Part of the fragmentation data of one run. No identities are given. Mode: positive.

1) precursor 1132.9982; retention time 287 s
72.083 12
86.098 20
116.070 27
120.080 4
129.103 5
136.075 9
157.099 4
185.164 100
186.167 5
187.145 15
213.160 36
214.161 9
217.134 10
245.128 8
263.135 11
270.180 16
1078.968 5
1079.719 4
1107.989 4
1108.225 4
1128.489 4
1132.997 34

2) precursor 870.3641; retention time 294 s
116.069 11
120.082 13
136.072 7
868.342 4
868.503 100

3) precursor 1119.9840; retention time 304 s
86.098 28
87.101 5
116.070 100
117.073 5
120.077 10
136.074 10
137.073 6
142.123 4
143.117 10
171.114 7
187.143 17
199.181 5
201.123 6
229.153 39
237.120 8
284.158 5
425.155 16
1116.475 6
1119.991 9

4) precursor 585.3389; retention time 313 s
115.040 4
123.116 19
124.127 4
132.990 4
159.066 14
202.108 12
216.122 100
217.124 11
324.217 9
371.217 27
372.216 9
558.018 5
585.337 42

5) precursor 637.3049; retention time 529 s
147.118 4
449.152 26
450.157 3
581.243 7
582.251 4
637.306 100

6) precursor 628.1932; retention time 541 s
149.042 8
167.055 7
207.032 9
223.063 57
224.063 11
225.044 23
267.000 14
281.050 16
285.009 38
286.010 12
297.081 9
299.061 51
300.061 17
301.060 9
341.014 7
355.069 100
356.069 35
357.068 16
359.029 19
360.027 10
371.099 20
429.087 8

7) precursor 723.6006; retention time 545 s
723.602 100

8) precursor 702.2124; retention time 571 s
149.046 11
223.063 50
224.064 9
225.040 14
281.049 17
285.007 31
286.011 9
297.081 12
299.061 64
300.060 14
301.058 10
341.018 8
355.069 100
356.071 39
357.071 28
359.028 41
360.031 14
371.101 23
429.092 25
430.088 12
431.098 9
445.117 8

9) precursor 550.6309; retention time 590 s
282.280 12
296.259 5
550.628 100

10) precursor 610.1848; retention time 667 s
149.044 41
167.055 19
221.085 21
222.083 8
239.094 55
240.094 12
266.998 10
281.050 21
283.046 6
285.008 49
286.014 14
299.060 61
300.059 13
344.973 9
345.973 6
355.070 100
356.069 48
357.067 32
400.981 12
415.043 14
418.991 15
420.992 6

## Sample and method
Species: Solanum tuberosum
MS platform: maXis
Preparation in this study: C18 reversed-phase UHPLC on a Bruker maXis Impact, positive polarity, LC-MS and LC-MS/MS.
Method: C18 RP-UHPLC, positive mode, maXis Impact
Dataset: Food potato 2018
